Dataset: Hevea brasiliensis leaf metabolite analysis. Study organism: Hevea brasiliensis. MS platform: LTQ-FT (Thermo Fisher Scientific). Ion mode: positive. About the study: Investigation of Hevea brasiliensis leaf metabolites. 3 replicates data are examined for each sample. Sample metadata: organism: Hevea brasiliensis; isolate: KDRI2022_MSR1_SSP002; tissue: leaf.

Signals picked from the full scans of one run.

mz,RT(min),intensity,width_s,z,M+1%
621.650,30.31,1.6e4,9,-,-
305.586,30.31,1.6e4,11,2,50
204.052,30.31,1.5e4,9,-,-
1115.493,30.31,1.3e4,14,2,138
638.121,30.31,1.3e4,6,-,-
1245.261,30.31,8.7e3,11,-,-
203.715,30.31,8.6e3,11,-,-
359.753,30.31,8.1e3,14,-,-
303.044,30.31,8.0e3,14,-,-
610.659,30.31,7.4e3,9,-,-
303.048,30.31,7.2e3,14,-,-
317.066,30.31,6.8e3,8,-,-
1243.258,30.34,2.9e4,15,-,-
935.154,30.34,1.6e4,9,2,96
633.164,30.34,1.3e4,14,1,61
305.576,30.34,1.2e4,17,-,-
622.153,30.34,5.4e3,11,-,-
1260.266,30.37,1.2e4,12,-,-
539.596,30.37,6.9e3,11,-,-
345.568,30.39,2.1e4,17,-,-
695.102,30.42,1.1e4,17,-,-
470.357,30.42,6.4e3,17,-,-
405.459,30.42,5.9e3,28,-,-
701.131,30.44,1.6e4,22,-,-
381.035,30.44,9.8e3,9,-,-
355.173,30.44,8.2e3,11,-,-
411.199,30.47,1.5e4,9,-,-
406.244,30.47,9.4e3,8,-,-
304.634,30.47,6.3e3,8,-,-
387.129,30.50,1.5e4,11,-,-
436.290,30.50,9.1e3,8,-,-
471.081,30.50,7.7e3,12,-,-
409.099,30.50,7.3e3,9,-,-
405.208,30.50,6.5e3,21,-,-
404.144,30.50,6.3e3,14,-,-
381.035,30.55,1.0e4,6,-,-
540.947,30.57,1.1e4,32,-,-
345.189,30.57,5.7e3,12,-,-
553.596,30.60,8.0e3,8,-,-
1129.477,30.62,1.1e4,10,1,55
543.164,30.65,2.2e4,11,-,-
538.209,30.65,2.1e4,11,1,23
503.174,30.65,2.0e4,11,1,38
605.155,30.65,1.8e4,13,-,-
503.185,30.65,1.8e4,11,1,31
321.105,30.65,1.6e4,10,2,36
271.592,30.65,1.0e4,10,-,-
249.206,30.65,8.8e3,29,-,-
540.175,30.65,7.9e3,8,-,-
271.587,30.65,7.8e3,10,-,-
589.189,30.65,7.4e3,11,-,-
543.177,30.67,2.1e4,11,-,-
1123.648,30.67,1.5e4,83,1,65
331.154,30.67,1.5e4,8,-,-
269.114,30.67,1.2e4,10,-,-
1063.379,30.67,1.0e4,8,-,-
269.109,30.67,7.4e3,10,-,-
607.169,30.67,7.2e3,11,-,-
446.181,30.76,3.3e4,6,1,27
446.168,30.76,5.9e3,9,-,-
382.029,30.78,7.2e3,9,-,-
309.004,30.78,6.3e3,28,-,-
405.459,30.81,8.3e3,16,-,-
311.001,30.81,6.3e3,36,-,-
304.640,30.85,1.3e4,7,2,61
266.233,30.85,7.0e3,22,-,-
208.039,30.85,5.3e3,10,-,-
379.039,30.88,2.7e4,20,-,-
814.989,30.90,1.4e4,70,-,-
522.197,30.93,1.3e4,10,-,-
336.108,30.95,8.9e3,10,-,-
371.149,31.00,1.1e4,6,-,-
336.110,31.02,2.2e4,10,2,41
304.634,31.02,9.6e3,22,-,-
641.182,31.02,9.4e3,12,-,-
286.598,31.02,9.3e3,10,-,-
1123.400,31.02,7.9e3,9,1,77
266.601,31.02,7.7e3,9,-,-
284.119,31.02,6.3e3,6,-,-
336.102,31.02,5.3e3,10,-,-
573.173,31.05,3.1e4,10,1,25
568.218,31.05,2.4e4,10,1,32
304.641,31.05,1.5e4,17,-,-
816.986,31.05,1.3e4,66,1,38
533.195,31.05,1.3e4,12,-,-
1159.486,31.05,1.2e4,9,1,66
286.597,31.05,7.9e3,6,-,-
405.459,31.05,7.3e3,9,-,-
286.591,31.05,6.7e3,10,-,-
309.004,31.05,6.2e3,14,-,-
405.447,31.05,6.1e3,66,-,-
591.205,31.07,2.7e4,10,-,-
469.354,31.07,2.5e4,40,1,34
635.165,31.07,2.2e4,10,1,24
271.188,31.07,2.1e4,26,-,-
371.149,31.07,1.5e4,7,-,-
811.403,31.07,1.4e4,89,-,-
553.262,31.07,1.2e4,64,-,-
586.249,31.07,1.2e4,9,-,-
405.208,31.07,8.2e3,37,-,-
305.136,31.07,6.8e3,79,-,-
736.319,31.07,6.4e3,10,-,-
741.274,31.07,6.4e3,12,-,-
405.196,31.07,6.1e3,27,-,-
631.263,31.07,5.4e3,26,-,-
575.210,31.09,2.6e4,10,-,-
304.635,31.09,1.0e4,10,-,-
491.336,31.09,8.8e3,48,1,45
249.206,31.09,8.1e3,61,-,-
551.352,31.09,5.3e3,16,-,-
641.221,31.14,2.2e4,16,1,33
236.184,31.14,1.5e4,40,-,-
570.255,31.14,1.4e4,12,1,39
636.265,31.17,1.1e4,10,-,-
478.153,31.17,1.0e4,11,-,-
439.230,31.17,8.5e3,10,-,-
599.210,31.17,7.4e3,9,-,-
576.214,31.17,6.1e3,11,-,-
405.459,31.17,5.7e3,17,-,-
208.039,31.21,6.1e3,17,-,-
309.004,31.26,5.3e3,9,-,-
493.262,31.31,3.3e4,29,1,16
379.039,31.31,2.7e4,14,-,-
391.194,31.31,2.2e4,9,-,-
771.284,31.31,5.6e3,13,-,-
488.306,31.33,7.6e3,23,-,-
569.200,31.36,5.8e3,9,-,-
585.288,31.36,5.7e3,13,-,-
538.228,31.38,5.5e3,12,-,-
367.136,31.38,5.3e3,13,-,-
304.641,31.41,1.5e4,26,-,-
439.230,31.41,1.4e4,10,-,-
434.275,31.41,7.7e3,14,-,-
822.410,31.41,6.7e3,61,-,-
382.029,31.41,6.5e3,12,-,-
570.325,31.43,7.4e3,66,-,-
405.196,31.43,7.0e3,54,-,-
405.458,31.48,6.1e3,9,-,-
818.984,31.50,7.6e3,40,1,44
382.029,31.50,5.5e3,7,-,-
501.231,31.53,9.4e3,10,-,-
271.189,31.55,1.7e4,9,-,-
379.039,31.58,2.9e4,27,1,9
469.354,31.58,2.5e4,33,-,-
311.995,31.58,1.5e4,68,1,15
304.641,31.58,1.4e4,26,2,54
411.199,31.58,8.8e3,6,-,-
405.208,31.58,6.4e3,23,2,49
405.459,31.58,6.0e3,30,-,-
1103.703,31.58,5.9e3,17,-,-
1125.653,31.58,5.7e3,25,-,-
810.941,31.58,5.4e3,22,-,-
304.634,31.60,1.1e4,36,2,60
466.106,31.60,7.2e3,6,-,-
547.215,31.62,3.0e4,12,1,32
525.234,31.62,1.6e4,12,1,26
503.189,31.62,8.2e3,10,-,-
533.236,31.65,1.1e4,10,-,-
302.607,31.67,6.1e3,7,-,-
821.392,31.67,6.0e3,35,-,-
542.260,31.70,3.1e4,10,1,29
584.234,31.70,1.5e4,9,1,41
821.909,31.70,1.4e4,41,-,-
236.185,31.70,1.2e4,9,-,-
585.288,31.70,1.1e4,9,-,-
304.635,31.70,8.9e3,10,-,-
528.281,31.70,8.5e3,10,-,-
580.333,31.70,7.8e3,9,-,-
817.291,31.70,7.4e3,9,-,-
311.001,31.70,6.6e3,14,-,-
589.189,31.72,2.2e4,10,1,19
271.189,31.72,1.6e4,10,-,-
496.275,31.77,9.1e3,7,-,-
484.576,31.77,7.9e3,6,-,-
501.231,31.79,2.1e4,10,1,22
293.053,31.79,8.6e3,10,2,35
617.148,31.82,3.0e4,9,1,23
549.055,31.82,2.8e4,11,1,27
303.050,31.82,2.7e4,11,1,18
716.125,31.82,2.3e4,7,2,94
243.543,31.82,2.2e4,12,-,-
1073.377,31.82,2.1e4,11,1,58
731.161,31.82,2.0e4,9,1,48
243.539,31.82,1.4e4,4,-,-
555.072,31.82,1.4e4,12,-,-
423.127,31.82,1.1e4,9,-,-
243.545,31.82,1.1e4,7,-,-
1042.463,31.82,1.0e4,9,2,80
646.250,31.82,9.6e3,7,-,-
617.043,31.82,8.6e3,12,-,-
1082.248,31.82,8.4e3,6,-,-
595.142,31.82,8.0e3,10,1,33
232.553,31.82,7.9e3,12,-,-
418.171,31.82,7.6e3,9,-,-
509.067,31.82,6.9e3,9,-,-
457.314,31.82,6.7e3,9,-,-
266.233,31.82,6.0e3,17,-,-
946.226,31.82,5.9e3,7,-,-
929.178,31.82,5.7e3,9,-,-
475.574,31.82,5.4e3,6,-,-
929.200,31.84,2.9e4,7,1,52
951.122,31.84,2.1e4,9,1,53
951.160,31.84,2.0e4,9,1,48
1013.151,31.84,1.4e4,9,-,-
232.552,31.84,1.1e4,9,-,-
686.242,31.84,9.0e3,9,-,-
293.049,31.84,8.9e3,14,-,-
232.550,31.84,7.8e3,11,-,-
303.043,31.84,6.1e3,9,-,-
382.029,31.84,6.0e3,14,-,-
303.048,31.84,5.8e3,11,-,-
716.112,31.84,5.5e3,6,-,-
359.749,31.87,5.7e3,9,-,-
293.056,31.89,3.2e4,8,2,35
243.538,31.89,9.2e3,8,-,-
559.179,31.89,9.0e3,12,-,-
812.422,31.89,6.3e3,32,-,-
607.239,31.92,1.5e4,12,-,-
649.247,31.92,1.4e4,11,1,33
311.001,31.92,5.7e3,27,-,-
554.223,31.92,5.4e3,19,-,-
627.265,31.92,5.3e3,11,-,-
647.232,31.97,2.4e4,11,1,24
236.184,31.97,1.4e4,35,-,-
642.276,31.97,1.2e4,9,1,44
644.292,31.97,8.2e3,9,-,-
575.210,31.97,8.0e3,9,-,-
309.004,31.97,5.5e3,21,-,-
553.930,31.97,5.4e3,13,-,-
570.255,32.00,5.5e3,12,-,-
847.300,32.02,1.1e4,10,1,34
208.039,32.02,6.9e3,35,-,-
304.634,32.09,9.3e3,11,-,-
382.029,32.09,5.9e3,9,-,-
379.039,32.11,2.4e4,10,-,-
540.244,32.11,2.0e4,9,1,26
236.184,32.11,1.6e4,7,-,-
405.458,32.11,8.1e3,13,-,-
415.449,32.11,6.6e3,10,-,-
537.197,32.11,5.7e3,6,-,-
545.200,32.14,2.1e4,10,-,-
540.612,32.14,1.9e4,21,3,75
607.265,32.14,1.4e4,27,-,-
843.455,32.14,9.0e3,13,-,-
470.357,32.14,8.1e3,16,-,-
249.206,32.14,7.6e3,14,-,-
523.218,32.14,7.5e3,11,-,-
405.208,32.14,7.5e3,34,2,53
305.142,32.14,7.4e3,26,-,-
415.198,32.14,6.9e3,11,-,-
379.039,32.21,2.6e4,10,1,16
553.262,32.21,1.9e4,24,-,-
307.994,32.21,1.4e4,198,-,-
818.983,32.21,9.1e3,20,-,-
305.136,32.21,7.8e3,95,-,-
822.410,32.21,7.4e3,14,-,-
266.233,32.21,7.3e3,7,-,-
548.307,32.21,5.7e3,9,-,-
469.354,32.23,2.7e4,24,-,-
610.275,32.23,2.2e4,238,-,-
304.641,32.23,1.5e4,11,-,-
1123.647,32.23,1.4e4,29,-,-
811.904,32.23,6.9e3,13,-,-
382.029,32.23,6.7e3,14,-,-
405.447,32.23,6.0e3,25,-,-
439.230,32.26,5.9e3,20,-,-
814.989,32.28,1.2e4,26,1,32
309.995,32.28,9.1e3,21,-,-
304.636,32.28,8.9e3,6,-,-
817.291,32.28,8.4e3,11,1,33
812.335,32.28,5.9e3,14,-,-
667.297,32.35,9.2e3,12,-,-
405.208,32.35,8.4e3,6,-,-
625.226,32.35,7.5e3,12,-,-
337.573,32.37,1.7e4,5,-,-
308.573,32.40,1.6e4,6,-,-
308.567,32.40,1.0e4,6,-,-
371.148,32.40,8.8e3,6,-,-
573.173,32.40,6.7e3,10,-,-
597.194,32.43,6.5e3,8,-,-
568.218,32.43,5.9e3,10,-,-
336.110,32.43,5.4e3,11,-,-
597.218,32.46,3.2e4,11,1,37
308.568,32.46,1.9e4,12,-,-
298.085,32.46,1.6e4,13,-,-
1145.372,32.46,1.3e4,8,1,73
1227.272,32.46,1.1e4,10,-,-
592.163,32.46,9.6e3,10,-,-
399.131,32.46,7.3e3,13,-,-
1168.358,32.46,6.2e3,6,-,-
619.200,32.48,2.9e4,13,1,29
1189.325,32.48,2.9e4,10,1,66
308.574,32.48,2.7e4,12,-,-
614.245,32.48,2.4e4,13,1,23
297.577,32.48,2.3e4,12,2,61
911.220,32.48,1.2e4,8,2,113
297.581,32.48,1.1e4,13,-,-
615.166,32.48,9.4e3,8,-,-
308.578,32.48,8.6e3,10,-,-
371.149,32.48,7.5e3,8,-,-
679.119,32.51,2.8e4,13,1,39
297.583,32.51,2.1e4,13,2,34
1203.441,32.51,1.5e4,13,1,63
449.108,32.51,1.4e4,6,-,-
297.586,32.51,1.4e4,13,2,50
639.131,32.51,1.2e4,12,-,-
614.115,32.51,9.7e3,10,2,86
297.573,32.51,8.7e3,15,2,37
337.566,32.51,8.3e3,13,2,51
1107.495,32.51,7.8e3,13,2,111
614.130,32.51,7.2e3,10,2,84
379.039,32.54,2.5e4,9,-,-
685.136,32.54,1.6e4,12,-,-
553.596,32.54,1.2e4,22,-,-
393.189,32.54,9.7e3,14,-,-
633.316,32.54,8.6e3,13,-,-
589.189,32.54,8.0e3,18,-,-
841.352,32.54,7.4e3,8,-,-
249.206,32.54,7.4e3,22,-,-
405.207,32.54,6.8e3,13,-,-
1211.272,32.54,5.8e3,12,-,-
311.001,32.54,5.7e3,16,-,-
304.634,32.57,1.0e4,35,-,-
491.336,32.57,8.8e3,64,-,-
847.301,32.60,7.9e3,9,-,-
625.226,32.65,1.4e4,12,-,-
641.221,32.65,9.6e3,16,-,-
271.189,32.67,1.7e4,11,-,-
493.207,32.70,1.6e4,8,-,-
665.245,32.70,1.0e4,22,-,-
617.221,32.70,6.0e3,11,-,-
501.231,32.72,1.9e4,12,-,-
331.154,32.72,1.5e4,9,-,-
545.180,32.72,1.1e4,9,1,21
540.225,32.72,1.0e4,9,1,20
309.991,32.72,1.0e4,137,1,15
570.253,32.72,9.9e3,6,1,53
555.223,32.72,8.5e3,12,-,-
311.127,32.72,7.4e3,10,-,-
607.170,32.72,6.8e3,11,1,45
496.276,32.72,6.0e3,12,-,-
301.599,32.72,6.0e3,10,-,-
590.260,32.74,1.4e4,21,1,43
489.267,32.74,7.1e3,10,-,-
610.299,32.74,5.8e3,34,-,-
673.247,32.74,5.6e3,11,-,-
415.449,32.74,5.4e3,11,-,-
595.215,32.77,3.0e4,15,-,-
538.239,32.77,1.3e4,8,-,-
341.139,32.80,3.0e4,8,-,-
570.255,32.80,2.2e4,10,1,24
543.164,32.80,2.1e4,12,1,25
311.128,32.80,2.0e4,10,-,-
543.176,32.80,2.0e4,11,-,-
1063.378,32.80,1.7e4,7,-,-
304.641,32.80,1.4e4,36,2,57
1123.647,32.80,1.4e4,96,-,-
1129.476,32.80,1.3e4,10,1,74
1058.424,32.80,1.3e4,8,-,-
342.142,32.80,1.2e4,7,-,-
611.172,32.80,1.1e4,14,1,37
269.114,32.80,1.0e4,11,-,-
271.592,32.80,9.9e3,11,-,-
377.032,32.80,9.2e3,135,-,-
637.288,32.80,8.5e3,8,-,-
269.109,32.80,8.3e3,12,-,-
321.097,32.80,5.8e3,8,-,-
379.039,32.83,2.9e4,17,-,-
605.155,32.83,2.6e4,12,1,20
538.221,32.83,2.5e4,10,-,-
321.105,32.83,2.3e4,10,-,-
399.139,32.83,8.7e3,13,-,-
605.185,32.83,7.7e3,11,-,-
540.176,32.83,6.6e3,11,-,-
341.130,32.83,6.4e3,11,-,-
271.587,32.83,5.7e3,12,-,-
271.188,32.86,2.2e4,53,1,18
659.231,32.86,2.2e4,9,1,22
654.276,32.86,1.6e4,9,1,28
625.167,32.86,1.4e4,9,-,-
401.157,32.86,1.2e4,11,-,-
312.588,32.86,6.1e3,6,-,-
600.230,32.86,5.5e3,11,-,-
647.159,32.88,3.1e4,9,1,33
619.239,32.88,1.8e4,9,-,-
625.151,32.88,1.1e4,9,-,-
352.578,32.88,7.6e3,6,-,-
311.001,32.88,6.2e3,17,-,-
470.357,32.90,1.2e4,26,-,-
573.085,32.90,1.0e4,10,-,-
399.131,32.90,9.5e3,13,-,-
405.208,32.90,9.3e3,26,-,-
309.004,32.90,8.4e3,18,-,-
541.281,32.90,6.9e3,37,-,-
439.231,32.90,6.9e3,22,-,-
271.183,32.90,5.9e3,36,-,-
382.029,32.90,5.8e3,18,-,-
236.180,32.90,5.7e3,32,-,-
266.233,32.90,5.5e3,7,-,-
665.282,32.93,1.3e4,8,-,-
